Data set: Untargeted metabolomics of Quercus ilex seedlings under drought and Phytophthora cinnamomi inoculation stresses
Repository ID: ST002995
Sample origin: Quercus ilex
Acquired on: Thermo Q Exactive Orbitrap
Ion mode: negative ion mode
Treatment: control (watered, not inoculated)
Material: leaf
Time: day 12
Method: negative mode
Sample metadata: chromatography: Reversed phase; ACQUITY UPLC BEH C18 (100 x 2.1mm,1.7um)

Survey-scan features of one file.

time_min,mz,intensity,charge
5.96,173.0817,1.6e6,-
5.96,607.2229,1.4e6,1
5.96,461.2031,1.1e6,-
5.96,665.2416,1.0e6,-
5.96,581.2448,7.5e5,1
5.96,447.1294,7.5e5,-
5.96,467.1188,6.6e5,-
5.96,597.2186,6.4e5,1
5.96,445.1483,5.9e5,-
5.96,587.2340,5.8e5,-
5.96,441.1764,5.2e5,-
5.97,473.1661,3.4e6,1
5.97,674.2560,1.1e6,1
5.97,541.1533,7.4e5,1
5.98,593.2083,5.0e6,1
5.98,567.2081,2.0e6,-
5.98,547.1795,1.9e6,1
5.98,697.0802,1.4e6,1
5.98,547.0702,1.3e6,-
5.98,621.0857,1.3e6,1
5.98,635.0805,1.2e6,-
5.98,597.0884,1.1e6,1
5.98,661.1946,1.1e6,1
5.98,597.1824,7.4e5,-
5.98,487.1951,6.6e5,-
5.98,547.2378,6.5e5,-
6.00,503.2112,4.1e6,1
6.00,517.1898,3.2e6,-
6.00,437.2398,2.8e6,1
6.00,391.1608,2.4e6,-
6.00,372.2501,2.3e6,1
6.00,112.9817,2.2e6,-
6.00,361.1502,2.1e6,1
6.00,589.2296,1.5e6,-
6.00,403.1145,1.2e6,-
6.00,553.2285,1.1e6,-
6.00,440.2374,8.8e5,-
6.00,417.2128,8.4e5,-
6.00,283.1549,8.0e5,-
6.00,419.2288,6.3e5,-
6.00,585.1772,5.9e5,-
6.00,491.1558,5.6e5,-
6.00,207.0661,5.5e5,-
6.00,447.2233,5.1e5,-
6.01,467.1768,3.6e6,1
6.01,603.2444,2.4e6,1
6.01,579.2652,2.3e6,1
6.01,625.2131,2.1e6,-
6.01,505.2280,1.1e6,1
6.01,471.1659,1.0e6,-
6.01,567.1709,8.5e5,1
6.01,581.2816,7.5e5,-
6.01,455.1348,6.4e5,-
6.01,743.2341,5.5e5,-
6.03,521.1848,3.5e6,1
6.03,551.2706,2.8e6,-
6.03,533.1272,1.7e6,1
6.03,419.1345,1.5e6,-
6.03,477.1399,1.0e6,-
6.03,505.1700,8.7e5,-
6.03,619.2594,8.0e5,-
6.03,464.2215,6.5e5,-
6.03,645.1996,6.0e5,-
6.03,605.1484,5.0e5,-
6.04,583.1665,4.2e6,1
6.04,537.1607,1.2e6,1
6.04,255.1237,1.0e6,-
6.04,651.1538,9.2e5,-
6.04,473.1303,9.0e5,-
6.05,493.2291,3.6e6,1
6.05,511.2397,3.1e6,-
6.05,445.1690,2.8e6,1
6.05,131.0712,1.5e6,-
6.05,173.0818,1.4e6,-
6.05,579.2279,1.4e6,-
6.05,497.2238,9.9e5,-
6.05,443.1535,6.8e5,-
6.05,525.2186,6.0e5,-
6.07,331.1396,2.6e6,-
6.07,465.1188,1.7e6,-
6.07,471.1867,1.7e6,1
6.07,579.1119,1.2e6,-
6.07,463.2548,1.1e6,1
6.07,417.1404,1.0e6,-
6.07,549.2548,8.6e5,1
6.07,555.2245,7.8e5,-
6.07,539.1739,7.7e5,-
6.07,409.1291,7.4e5,-
6.07,503.0961,5.9e5,-
6.08,319.1395,3.8e6,1
6.08,537.2186,2.9e6,1
6.08,451.2073,2.0e6,-
6.08,591.2268,1.7e6,1
6.08,587.2342,1.5e6,-
6.08,551.2130,1.4e6,-
6.08,561.2174,1.4e6,1
6.08,563.1946,1.3e6,1
6.08,621.2164,8.8e5,-
6.08,597.2188,8.7e5,-
6.08,518.1931,8.0e5,-
6.08,461.1067,7.7e5,-
6.08,529.1918,7.6e5,-
6.08,595.2029,7.1e5,1
6.08,389.1814,5.9e5,-
6.08,243.0660,5.4e5,-
6.08,587.1586,5.2e5,-
6.09,447.1871,2.2e6,1
6.09,519.1710,1.9e6,1
6.09,485.1794,1.9e6,1
6.09,491.1383,1.9e6,-
6.09,521.1273,1.2e6,-
6.09,201.1131,1.0e6,-
6.09,537.1433,9.9e5,-
6.09,569.2235,9.2e5,-
6.11,600.3894,4.5e6,1
6.11,499.1797,4.4e6,1
6.11,682.3482,1.5e6,-
6.11,504.1805,1.1e6,-
6.11,515.1757,8.3e5,-
6.11,491.2131,7.7e5,1
6.11,687.2242,6.1e5,-
6.11,583.2602,6.0e5,-
6.11,497.2030,5.9e5,-
6.12,678.4052,4.6e6,1
6.12,635.2531,4.2e6,1
6.12,696.3639,3.2e6,1
6.12,665.2424,2.2e6,1
6.12,447.0929,2.1e6,1
6.12,361.1501,2.1e6,1
6.12,662.3897,2.0e6,1
6.12,627.4083,1.5e6,1
6.12,727.0914,1.1e6,-
6.12,665.0909,9.1e5,1
6.12,651.0960,8.0e5,-
6.12,671.1977,7.6e5,-
6.12,676.3953,7.6e5,-
6.12,505.1936,7.3e5,-
6.12,512.2032,7.1e5,-
6.12,674.2562,6.4e5,-
6.12,703.2412,6.3e5,-
6.12,461.0727,5.6e5,-
6.12,667.1908,5.1e5,-
6.14,631.2147,2.1e6,1
6.14,214.1447,1.8e6,-
6.14,643.1302,1.6e6,1
6.14,481.1690,1.1e6,-
6.14,605.2430,8.6e5,-
6.14,512.2430,7.8e5,-
6.14,543.1688,7.6e5,-
6.14,527.1540,5.0e5,-
6.15,551.2701,4.3e6,1
6.15,813.2970,1.4e6,1
6.15,413.1814,1.3e6,-
6.15,603.2444,1.3e6,-
6.15,619.2584,1.2e6,1
6.15,649.2499,8.9e5,-
6.15,535.1819,8.1e5,-
6.15,387.1194,6.8e5,-
6.16,533.1061,2.9e6,-
6.16,345.1550,2.5e6,-
6.16,567.0805,2.2e6,-
6.16,465.1189,1.9e6,1
6.16,655.1276,1.8e6,-
6.16,605.1658,1.6e6,1
6.16,423.2963,1.4e6,-
6.16,441.1976,1.3e6,-
6.16,471.1061,1.3e6,-
6.16,540.1507,1.2e6,-
6.16,553.0652,9.2e5,-
6.16,449.1090,6.9e5,-
6.16,273.0765,6.2e5,-
6.16,511.1428,5.9e5,-
6.16,581.2447,5.4e5,-
6.16,495.2083,5.1e5,-
6.18,403.1143,4.9e6,1
6.18,452.1195,2.6e6,-
6.18,521.0749,2.5e6,-
6.18,507.0593,2.0e6,-
6.18,617.2238,1.4e6,1
6.18,525.0986,1.3e6,-
6.18,553.2496,1.1e6,1
6.18,609.1219,1.0e6,-
6.18,519.0812,9.0e5,-
6.18,501.1061,8.2e5,-
6.18,555.0880,8.2e5,-
6.18,429.1538,7.4e5,-
6.18,639.1129,7.4e5,-
6.18,539.1189,5.5e5,-
6.19,461.1452,4.1e6,1
6.19,343.1394,3.1e6,1
6.19,469.1929,3.0e6,1
6.19,112.9822,2.9e6,-
6.19,157.0868,2.3e6,-
6.19,489.0671,1.4e6,-
6.19,427.1604,1.1e6,-
6.19,317.1139,8.0e5,-
6.19,225.0769,8.0e5,-
6.19,405.1304,6.6e5,-
6.19,537.1789,6.3e5,-
6.19,525.1372,5.5e5,-
